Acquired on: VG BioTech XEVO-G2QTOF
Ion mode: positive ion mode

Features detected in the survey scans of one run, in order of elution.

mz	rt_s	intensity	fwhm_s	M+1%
249.123	134	4.5e2	5	-
499.186	134	2.6e2	8	-
199.106	134	1.6e2	5	-
258.131	134	1.4e2	5	-
147.064	135	5.5e2	11	-
337.095	135	5.2e2	5	-
167.070	135	4.8e2	3	-
362.144	135	4.2e2	5	-
129.054	135	3.8e2	7	-
158.003	135	3.8e2	7	-
153.054	135	3.5e2	14	-
428.216	135	3.1e2	5	-
357.107	135	1.7e2	13	-
319.085	135	1.3e2	11	-
184.133	135	1.2e2	7	-
123.042	135	4.8e2	6	-
459.169	135	3.0e2	9	-
111.046	135	2.2e2	9	-
151.034	135	1.3e2	5	-
149.024	136	5.4e2	7	-
149.059	136	4.0e2	4	-
327.104	136	3.1e2	9	-
168.070	136	2.4e2	10	-
318.116	136	2.2e2	8	-
382.171	136	2.1e2	8	-
182.078	136	1.9e2	8	-
139.073	136	1.8e2	5	-
517.193	136	1.7e2	12	-
171.028	136	1.3e2	6	-
517.205	137	3.1e2	12	-
271.073	137	2.0e2	7	-
249.127	137	1.6e2	7	-
128.949	138	4.1e2	11	-
131.050	138	3.3e2	3	-
311.124	138	3.0e2	3	-
97.029	138	1.9e2	7	-
387.091	138	1.7e2	15	-
259.060	138	1.3e2	5	-
290.081	139	2.3e2	5	-
631.208	139	2.2e2	6	-
261.094	139	1.9e2	6	-
135.568	139	1.9e2	5	-
147.077	139	1.3e2	10	-
343.141	139	1.3e2	8	-
159.966	139	1.3e2	9	-
402.235	139	1.2e2	4	-
184.988	139	1.2e2	7	-
261.085	141	4.6e2	7	-
245.092	141	3.6e2	10	-
158.081	141	3.5e2	5	-
449.229	141	3.5e2	5	-
158.000	141	3.0e2	4	-
130.050	141	2.1e2	7	-
305.079	141	2.0e2	6	-
337.132	141	4.3e2	7	-
589.251	141	3.0e2	9	-
393.101	141	2.1e2	4	-
212.092	141	1.5e2	6	-
484.195	141	1.5e2	7	-
277.071	141	1.5e2	6	-
102.011	141	1.2e2	10	-
323.091	141	1.2e2	5	-
359.093	142	4.5e2	6	-
357.157	142	2.2e2	3	-
279.108	142	2.1e2	6	-
96.962	142	1.2e2	17	-
113.962	143	1.7e2	10	-
156.964	143	1.4e2	18	-
438.174	143	1.2e2	4	-
606.246	143	4.3e2	2	-
308.089	143	2.8e2	5	-
113.061	143	2.7e2	3	-
278.609	143	2.7e2	5	-
709.192	143	2.1e2	2	-
619.244	144	4.6e2	4	-
331.081	144	3.2e2	5	-
707.239	144	2.7e2	4	-
306.154	144	1.7e2	8	-
171.065	145	5.8e2	3	-
169.049	145	3.6e2	7	-
619.269	145	2.5e2	7	-
371.098	145	2.5e2	2	-
175.062	145	1.8e2	7	-
338.187	145	1.5e2	4	-
221.118	145	4.9e2	4	-
202.108	145	3.5e2	6	-
139.039	145	3.3e2	6	-
373.118	145	3.2e2	3	-
707.214	145	2.3e2	5	-
89.506	145	2.1e2	10	-
169.973	145	1.8e2	11	-
474.156	145	1.3e2	5	-
145.049	145	1.2e2	7	-
155.033	146	3.7e2	5	-
606.224	146	1.6e2	10	-
203.137	147	2.4e2	4	-
319.135	147	1.9e2	6	-
267.136	147	1.4e2	5	-
327.117	149	3.9e2	7	-
409.152	149	2.0e2	6	-
327.104	150	3.2e2	5	-
335.161	150	3.1e2	6	-
309.101	150	2.2e2	2	-
225.074	150	2.1e2	7	-
211.096	150	2.0e2	7	-
355.095	151	3.1e2	7	-
185.044	151	2.9e2	3	-
125.058	151	1.8e2	9	-
371.106	151	1.6e2	7	-
707.186	151	1.3e2	5	-
159.963	151	1.2e2	7	-
147.045	151	5.4e2	2	-
353.083	151	3.9e2	3	-
117.055	151	3.8e2	3	-
171.993	151	3.4e2	28	-
361.696	151	3.2e2	6	-
179.037	151	3.2e2	8	-
218.118	151	2.5e2	3	-
709.215	151	2.0e2	4	-
162.020	151	2.0e2	2	-
151.036	151	1.7e2	6	-
337.144	151	1.6e2	3	-
398.174	151	1.5e2	6	-
458.159	151	1.3e2	9	-
179.033	152	2.9e2	4	-
128.952	152	2.3e2	18	-
130.008	152	2.1e2	11	-
325.092	152	1.4e2	6	-
143.040	152	1.4e2	12	-
211.103	152	1.4e2	7	-
421.167	152	2.9e2	3	-
181.087	152	2.7e2	3	-
646.260	152	1.4e2	6	-
335.129	152	1.3e2	4	-
195.076	152	1.2e2	7	-
147.041	153	3.5e2	6	-
361.689	153	2.7e2	9	-
339.149	153	2.7e2	5	-
143.070	153	2.3e2	5	-
709.186	153	2.3e2	5	-
169.977	153	2.1e2	13	-
340.155	153	1.8e2	7	-
646.230	153	1.6e2	5	-
154.087	153	4.3e2	5	-
209.154	153	3.4e2	3	-
131.070	153	1.4e2	4	-
98.985	153	1.2e2	8	-
195.064	153	5.1e2	6	-
182.985	153	4.8e2	37	-
178.055	153	1.5e2	10	-
355.108	154	3.9e2	12	-
319.135	154	2.2e2	9	-
456.142	155	5.1e2	6	-
135.101	155	5.0e2	5	-
984.357	155	2.6e2	5	39
341.140	155	2.1e2	8	-
345.135	157	6.0e2	10	-
189.091	157	4.0e2	5	-
249.119	157	2.5e2	11	-
369.083	157	2.4e2	5	-
158.004	157	2.3e2	12	-
127.076	157	1.8e2	16	-
85.027	157	1.8e2	6	-
188.959	157	1.5e2	11	-
519.146	158	3.0e2	25	-
257.654	158	2.1e2	5	-
589.242	158	2.0e2	5	-
319.101	158	1.8e2	5	-
792.279	158	1.8e2	5	-
499.144	158	4.7e2	9	-
141.960	158	4.2e2	15	-
273.065	158	2.5e2	5	-
707.233	158	1.9e2	6	-
184.095	159	1.8e2	7	-
339.079	159	1.6e2	8	-
111.045	159	1.4e2	18	-
353.084	159	1.4e2	13	-
659.161	160	3.8e2	16	-
167.070	160	3.1e2	20	-
454.169	160	2.7e2	5	-
469.130	160	2.4e2	9	-
337.094	160	2.4e2	5	-
533.121	161	1.8e2	14	-
465.106	161	1.7e2	9	-
516.133	162	3.1e2	9	-
195.062	162	2.1e2	10	-
718.120	165	6.0e2	8	-
1470.296	165	5.9e2	8	-
619.244	165	4.8e2	8	-
761.105	165	3.3e2	8	52
723.179	165	3.2e2	23	-
1468.282	165	2.6e2	11	-
1116.707	165	1.8e2	11	143
711.226	166	4.7e2	15	-
762.609	166	4.7e2	7	-
716.099	166	4.6e2	7	-
1089.236	166	4.5e2	13	181
320.177	166	4.2e2	12	-
801.117	166	4.2e2	14	-
712.204	166	4.0e2	18	-
